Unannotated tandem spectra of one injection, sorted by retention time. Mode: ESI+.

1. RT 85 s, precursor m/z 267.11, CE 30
55.77 552
56.54 428
58.70 422
59.75 483
62.70 450
62.83 455
62.87 511
63.21 440
65.28 410
66.91 464
67.90 448
70.76 576
77.34 431
106.62 432
126.44 429
129.76 413
223.75 988
223.77 999
250.06 493

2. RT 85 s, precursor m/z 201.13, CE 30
52.84 966
55.78 843
58.77 977
62.35 778
63.06 841
63.06 848
65.60 968
68.37 882
71.16 905
71.22 912
80.99 966
88.76 851
96.39 830
102.54 806
123.37 927
135.00 856
152.83 932
175.06 999
189.44 932

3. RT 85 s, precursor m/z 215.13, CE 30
53.93 910
56.12 940
56.32 673
60.26 766
62.72 999
77.03 944
77.14 911
77.35 740
88.22 787
88.28 828
91.67 873
107.36 853
152.25 977
180.90 828

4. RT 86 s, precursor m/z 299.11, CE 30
51.67 201
57.48 221
58.98 218
62.34 237
62.66 224
64.86 228
67.58 263
68.66 258
70.42 227
70.47 232
73.45 280
73.54 243
89.64 209
101.46 259
119.09 258
131.74 234
139.00 275
190.01 241
223.02 999
262.20 238
275.68 262

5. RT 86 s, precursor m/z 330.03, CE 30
50.07 276
64.89 271
65.10 279
67.55 277
67.58 361
67.59 326
67.60 277
68.03 269
70.43 315
70.46 286
70.52 293
73.19 271
76.70 274
78.11 310
83.55 297
92.03 398
104.77 310
151.40 290
160.09 341
186.80 300
223.78 999
223.79 561

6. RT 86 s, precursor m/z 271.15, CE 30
62.44 465
64.95 460
67.08 532
67.67 610
67.67 542
85.86 457
87.53 470
109.74 517
125.08 473
181.21 458
225.27 999
263.26 521

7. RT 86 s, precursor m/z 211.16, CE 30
51.26 943
53.58 998
60.14 749
60.70 866
63.04 966
65.55 868
71.26 832
74.37 874
77.64 955
88.32 835
97.53 875
111.58 999
122.36 935
134.84 873
156.11 928
201.63 905

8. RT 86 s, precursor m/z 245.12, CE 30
57.35 474
59.11 456
62.78 536
68.00 627
68.04 535
70.82 556
77.17 481
108.95 561
113.00 691
225.08 856
225.09 999
240.61 615

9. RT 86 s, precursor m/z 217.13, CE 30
53.31 700
55.23 655
55.34 742
60.53 680
63.35 694
65.34 750
65.37 721
65.37 669
68.05 999
76.28 774
80.67 719
90.82 700
108.87 924
118.50 705
124.05 870
136.66 717
142.56 667
206.63 728

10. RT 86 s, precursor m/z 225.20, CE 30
51.49 201
51.70 192
61.25 235
62.85 323
65.28 259
65.42 256
73.81 233
107.62 225
107.68 222
110.34 242
115.25 222
183.66 226
222.91 999

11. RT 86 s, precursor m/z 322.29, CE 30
52.36 314
54.60 305
62.72 331
65.29 308
68.02 477
87.85 356
110.17 362
123.29 366
125.87 325
146.41 315
163.49 345
167.39 336
172.99 383
199.31 348
223.42 999
315.63 345

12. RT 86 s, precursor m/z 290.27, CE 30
53.19 299
53.88 283
63.56 436
68.72 320
68.76 362
72.65 314
74.73 312
76.04 287
78.75 326
154.38 367
160.97 297
171.82 302
180.10 320
196.54 332
207.14 387
223.42 999

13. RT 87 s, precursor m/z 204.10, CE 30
51.94 767
54.33 817
61.01 755
68.10 945
69.34 894
81.08 824
82.07 793
84.55 810
85.94 901
92.70 803
97.20 835
109.20 759
113.54 855
159.60 718
193.95 999

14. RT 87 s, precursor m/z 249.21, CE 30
50.61 705
54.04 739
59.32 744
61.06 686
65.33 765
65.37 714
67.99 898
97.31 741
99.29 826
111.55 731
150.30 999
190.93 745

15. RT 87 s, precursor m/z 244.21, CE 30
57.18 417
57.21 437
62.87 505
62.89 495
62.92 503
65.46 447
65.77 478
67.97 496
68.12 611
77.34 566
79.37 511
102.38 516
109.20 437
130.10 535
164.73 521
188.79 521
189.74 460
195.32 663
196.40 581
225.52 999
227.73 481
235.09 479

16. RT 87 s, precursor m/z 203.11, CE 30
56.15 711
56.89 831
58.16 767
64.93 826
65.13 815
65.51 766
77.40 718
80.81 814
82.17 843
83.96 774
89.92 807
105.25 726
121.08 999
126.79 873
132.52 946
132.95 863

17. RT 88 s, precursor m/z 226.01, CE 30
58.28 171
62.87 188
64.89 156
64.98 172
65.84 168
68.19 197
69.88 185
71.12 185
80.94 182
81.52 218
88.33 154
95.23 168
98.35 159
117.35 217
138.75 175
145.94 181
153.18 204
181.58 178
181.79 170
222.33 999

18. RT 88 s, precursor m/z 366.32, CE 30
65.48 140
68.09 171
68.11 166
69.92 174
73.76 145
77.31 167
77.44 147
78.31 145
93.84 192
102.30 158
107.68 150
188.38 140
197.22 215
221.21 999
227.58 152
231.44 145
247.53 144
251.66 159
275.23 153
301.48 319
306.82 153
310.04 168

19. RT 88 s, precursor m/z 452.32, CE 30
59.46 426
68.06 529
78.51 509
121.56 500
127.15 499
172.74 486
188.97 612
192.44 452
224.81 999
414.38 505

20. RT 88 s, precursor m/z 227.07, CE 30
63.11 504
63.39 443
63.51 553
64.27 494
67.43 430
68.03 531
68.67 484
73.73 585
80.59 458
92.83 559
94.39 519
116.16 584
118.42 573
119.56 552
224.79 999

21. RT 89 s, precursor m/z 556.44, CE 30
60.54 349
61.98 429
68.11 476
84.48 550
86.91 367
88.37 399
92.30 338
108.22 469
113.62 400
114.80 430
121.71 386
143.02 400
183.87 484
205.57 423
223.17 999
223.18 763
226.00 434
230.45 366
279.36 385
301.49 624
465.05 410
509.53 401

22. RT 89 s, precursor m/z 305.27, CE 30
52.03 547
52.70 430
53.68 441
60.99 489
62.33 412
63.48 513
66.02 605
71.67 409
83.59 397
93.37 535
122.76 449
143.22 492
156.58 458
223.16 970
223.17 999

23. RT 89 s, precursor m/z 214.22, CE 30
50.36 779
57.63 758
63.40 760
64.55 739
65.44 748
65.46 776
68.19 845
68.28 839
75.90 659
76.08 837
84.62 999
90.00 866
104.12 781
104.68 843
108.75 831
111.59 769
116.75 835
117.79 757
121.84 799
128.71 834
131.66 871

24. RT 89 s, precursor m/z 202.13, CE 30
50.83 771
54.85 907
61.03 783
63.43 792
63.44 851
64.41 783
64.92 856
68.52 752
68.72 999
71.61 720
75.22 671
77.94 775
92.84 702
100.67 767
122.65 726
123.15 713
124.08 846
151.47 825
156.01 811
156.92 815
161.01 842

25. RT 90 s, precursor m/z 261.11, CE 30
64.61 558
65.19 691
65.61 536
71.00 651
74.03 691
74.09 874
88.26 611
102.20 599
108.95 655
159.42 609
169.35 590
184.02 705
224.16 999
225.84 586
237.67 566
253.09 678

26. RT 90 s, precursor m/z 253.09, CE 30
52.16 414
54.08 494
60.33 470
64.06 446
65.38 448
65.39 411
71.07 471
84.38 491
84.46 507
84.76 491
90.42 421
128.90 474
131.14 544
166.98 442
224.85 999
224.86 928
235.58 507

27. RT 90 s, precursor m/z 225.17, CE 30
52.32 338
63.14 329
63.75 354
64.39 333
65.39 350
73.99 374
74.01 340
77.19 381
77.21 415
77.27 382
80.83 428
105.52 357
107.36 342
118.39 405
160.64 373
170.31 362
186.78 392
198.34 374
225.37 999

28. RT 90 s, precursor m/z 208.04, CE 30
52.23 616
57.58 606
58.38 654
59.02 667
62.42 562
62.88 649
63.09 666
68.17 722
68.29 619
79.70 766
80.77 870
83.04 664
87.22 629
88.45 721
92.71 999
141.71 611
142.59 612
169.56 722

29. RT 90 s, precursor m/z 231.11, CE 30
50.90 402
54.68 391
57.16 430
58.49 382
60.44 373
62.89 403
65.44 369
68.07 395
68.09 376
74.00 403
86.68 400
88.73 515
92.61 397
92.68 399
93.39 382
113.28 386
113.53 396
137.80 374
160.42 414
184.44 379
223.86 477
223.87 999

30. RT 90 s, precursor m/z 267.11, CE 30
60.61 330
62.73 348
62.76 393
62.84 466
68.08 563
70.94 396
74.00 435
85.66 368
87.15 389
138.54 403
176.78 394
224.78 999

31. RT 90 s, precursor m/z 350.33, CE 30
50.42 321
56.49 321
58.44 389
68.27 363
71.49 343
74.53 325
79.90 321
80.32 319
89.20 330
91.07 360
96.46 311
104.24 326
135.29 310
135.59 325
136.82 292
143.40 310
186.01 362
222.51 363
222.52 999
242.40 364
334.79 386
334.96 408

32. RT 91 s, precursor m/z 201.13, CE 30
55.17 634
61.18 785
65.41 649
67.53 601
68.17 999
70.99 773
73.10 619
74.07 631
75.04 658
76.95 615
83.71 752
84.47 643
84.48 658
84.65 686
98.03 695
101.00 631
101.15 667
102.21 626
103.09 659
114.23 672
125.83 643
190.89 647

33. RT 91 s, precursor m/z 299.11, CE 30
53.32 257
54.12 256
68.22 472
85.91 281
93.43 320
94.28 315
95.88 280
96.49 274
116.51 305
207.19 331
222.81 999

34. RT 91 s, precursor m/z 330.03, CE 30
62.77 444
65.31 402
65.43 366
66.10 367
72.83 363
77.22 370
92.66 514
95.34 328
117.56 371
121.78 363
124.78 392
125.50 370
144.51 360
145.62 410
150.27 344
194.27 352
225.15 999
303.81 382

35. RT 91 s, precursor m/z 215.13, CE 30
58.49 834
60.28 833
63.10 799
68.08 997
88.57 999
119.21 830
146.26 877
150.71 896
159.98 823
162.39 977
211.12 917
211.34 946

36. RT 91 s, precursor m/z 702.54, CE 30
50.38 533
51.27 542
58.64 605
58.71 509
61.47 607
63.41 653
63.43 583
68.69 843
68.71 577
71.53 585
130.24 527
205.59 558
236.64 559
279.69 527
301.48 999
301.50 582
344.38 534
407.97 728
567.50 631
664.88 716

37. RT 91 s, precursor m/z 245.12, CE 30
53.65 604
53.86 608
55.18 578
60.42 657
62.85 725
62.92 628
65.41 640
65.43 527
68.05 739
77.23 656
77.27 679
81.43 647
102.87 674
106.44 604
140.63 765
174.60 739
202.45 670
225.08 889
225.09 999
227.64 670

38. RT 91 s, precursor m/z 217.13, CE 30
51.06 691
60.44 765
62.80 964
62.84 856
62.85 903
65.37 999
65.39 984
67.03 789
70.83 940
72.18 940
76.33 930
80.27 934
84.88 872
90.83 849
148.51 981
161.21 880

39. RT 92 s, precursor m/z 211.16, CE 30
55.31 716
62.85 753
110.50 865
113.14 909
146.61 756
157.32 698
158.61 731
173.84 999

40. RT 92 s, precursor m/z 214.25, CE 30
58.38 720
59.91 894
65.37 654
65.70 724
66.97 824
68.06 896
68.11 787
70.93 917
70.96 999
71.31 793
73.98 760
77.23 949
85.99 787
92.17 827
92.63 940
107.90 787

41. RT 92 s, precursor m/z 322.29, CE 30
51.24 315
56.53 430
58.00 361
59.98 437
63.60 402
65.35 395
68.08 405
77.33 374
82.98 421
94.03 357
102.10 492
136.94 446
149.77 352
181.84 420
182.08 518
225.50 999
289.95 467

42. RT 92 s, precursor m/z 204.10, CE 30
51.63 862
57.96 742
60.41 961
62.77 959
62.78 843
62.84 801
64.24 724
65.45 757
68.04 999
76.82 797
80.81 779
94.31 822
95.18 812
101.96 836
113.33 841
127.06 820
152.16 964

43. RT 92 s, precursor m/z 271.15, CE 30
53.53 547
55.01 496
58.71 511
63.41 513
64.66 538
65.95 590
77.93 578
83.82 536
99.61 514
102.10 943
152.86 562
155.43 583
222.11 523
223.77 999

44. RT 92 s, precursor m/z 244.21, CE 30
51.81 386
52.30 410
53.01 422
54.73 411
56.05 453
60.58 415
69.24 507
74.81 490
119.68 439
127.18 495
130.71 445
143.22 422
145.13 437
208.80 435
224.05 448
225.53 999

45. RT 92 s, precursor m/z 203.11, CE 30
55.69 999
62.88 913
65.09 767
65.33 765
65.52 934
67.57 787
70.50 936
107.48 798
117.46 869
152.45 811
158.56 767
165.45 786
167.39 848

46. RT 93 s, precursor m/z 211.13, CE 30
50.06 685
55.01 771
60.46 769
62.54 738
63.38 999
66.00 784
68.64 727
69.03 817
69.36 681
89.06 831
104.61 761
127.86 801
141.13 684
144.39 672
159.44 664
161.33 856
194.89 767

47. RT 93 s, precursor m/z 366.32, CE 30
52.87 144
65.41 139
65.49 141
67.69 161
68.17 158
68.21 180
74.14 173
76.22 155
97.53 160
103.47 147
103.72 155
109.69 168
141.69 154
185.13 154
195.14 170
206.34 177
221.21 999
301.49 376
332.55 162

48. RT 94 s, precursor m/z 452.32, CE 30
56.97 249
62.50 240
65.47 312
65.48 346
68.14 312
68.17 361
69.71 262
74.11 270
84.55 267
101.42 256
117.60 252
166.17 273
166.77 260
223.47 999
237.09 263
266.51 258
301.49 482
302.64 262
359.13 255
383.57 237

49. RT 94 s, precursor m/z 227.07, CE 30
53.16 223
60.46 270
60.49 268
62.39 227
64.20 240
64.33 257
77.29 300
78.20 272
80.89 245
84.45 252
92.42 275
95.44 248
96.79 264
115.12 245
133.53 259
155.94 280
200.29 275
221.51 999
221.52 623

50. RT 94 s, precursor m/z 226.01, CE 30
57.67 185
59.68 181
62.85 187
63.41 142
66.05 149
71.14 166
79.87 186
94.33 188
98.43 153
105.49 156
108.20 177
109.05 144
151.18 164
184.07 191
220.89 999
220.90 373

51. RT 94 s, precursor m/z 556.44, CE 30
55.47 188
57.42 185
71.00 192
115.26 216
118.10 187
151.63 172
163.76 243
218.30 194
220.87 394
220.89 999
225.04 291
244.01 231
257.02 235
301.49 355
410.15 220

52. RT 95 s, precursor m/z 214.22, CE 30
51.09 999
55.44 741
59.35 833
61.24 748
62.90 773
62.92 700
65.45 651
65.52 935
68.08 763
74.07 745
76.74 836
80.82 859
105.21 798
133.15 823
186.19 836
192.45 870
210.33 794
214.22 794

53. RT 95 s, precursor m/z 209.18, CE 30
51.51 654
52.96 606
53.02 729
53.94 767
55.08 619
55.75 730
62.49 640
66.00 732
68.71 707
78.04 681
84.39 749
88.76 736
108.47 646
115.27 999
122.80 650
123.94 706
138.34 699
149.61 723
169.57 738
190.45 823
191.05 710
196.74 662

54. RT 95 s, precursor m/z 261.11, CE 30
50.79 229
57.50 245
58.90 275
65.36 280
65.41 254
65.48 250
68.06 299
69.18 265
70.51 270
70.91 334
70.92 274
73.82 250
73.98 242
74.30 260
77.23 296
83.55 251
141.31 236
151.49 283
179.21 239
184.23 278
191.26 245
224.17 999

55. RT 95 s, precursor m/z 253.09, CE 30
58.46 432
62.34 530
62.83 490
65.37 737
65.44 500
68.04 609
68.15 563
74.00 475
74.01 503
77.30 572
77.39 489
88.50 535
107.23 511
113.24 615
118.99 496
144.81 444
145.26 502
147.81 526
170.04 537
224.64 731
224.66 999

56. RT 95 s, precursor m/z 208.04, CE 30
53.67 911
54.74 799
58.13 779
61.92 900
65.36 833
71.80 999
76.08 898
76.86 869
77.02 836
77.29 864
80.60 871
85.12 884
86.39 900
107.26 925
110.64 803
133.55 818
144.89 864
199.89 941

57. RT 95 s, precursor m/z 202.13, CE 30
50.49 778
54.23 720
54.70 737
60.69 680
61.53 685
69.40 759
71.65 824
73.77 999
78.01 847
78.50 892
80.33 677
85.16 795
111.97 802
149.76 817
158.27 816
172.70 759
185.22 800

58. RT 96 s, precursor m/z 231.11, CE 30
50.01 306
52.89 328
54.08 335
55.78 344
62.63 384
66.31 320
67.84 474
70.54 332
76.88 358
80.41 343
80.95 312
88.70 321
118.58 370
126.95 349
127.30 376
223.87 999

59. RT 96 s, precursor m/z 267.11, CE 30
64.81 319
65.07 369
67.63 372
67.84 354
70.50 438
73.64 447
76.79 343
77.89 475
86.64 377
88.69 362
97.18 347
150.13 338
156.35 463
209.16 366
222.92 358
224.77 425
224.78 999

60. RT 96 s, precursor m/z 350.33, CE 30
50.74 439
51.30 359
57.42 404
65.80 394
73.56 421
75.60 459
77.80 554
120.60 405
142.07 442
165.61 406
197.08 440
210.89 419
222.51 710
222.53 999
230.35 441
260.67 406
301.50 605

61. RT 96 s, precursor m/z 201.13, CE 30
50.88 767
52.81 802
62.89 992
65.56 999
68.14 992
77.94 654
80.89 710
81.90 873
84.50 827
92.86 751
94.65 884
123.25 749
124.57 835
130.01 841
133.67 703
138.78 833
150.18 835
150.23 774

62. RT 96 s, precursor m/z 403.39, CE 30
55.13 216
59.48 227
62.05 244
65.38 257
65.58 222
77.22 226
80.75 267
97.83 253
102.10 290
111.54 275
114.27 219
115.26 235
119.10 251
123.06 229
127.02 256
153.83 238
175.30 276
176.53 272
208.28 258
223.19 999
224.35 240
301.48 269

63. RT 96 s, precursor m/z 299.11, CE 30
56.85 204
59.63 219
64.13 217
71.04 247
74.20 237
85.12 215
86.49 211
86.71 235
93.17 235
93.87 228
104.73 219
119.76 258
126.19 251
147.39 252
150.55 207
177.90 221
222.80 999
232.43 246
247.15 242
270.10 244
276.12 235
296.13 233

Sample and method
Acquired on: Thermo Q Exactive HF-X Orbitrap
Sample: run type: pooled QC; method: reversed phase C30, polarity switching; sample source: Plasma VLDL Fraction; chromatography: Reversed phase; Thermo Accucore C30 (150 x 2.1 mm, 2.6 µm); material: Blood (plasma); sec fraction: QC Pool
Project: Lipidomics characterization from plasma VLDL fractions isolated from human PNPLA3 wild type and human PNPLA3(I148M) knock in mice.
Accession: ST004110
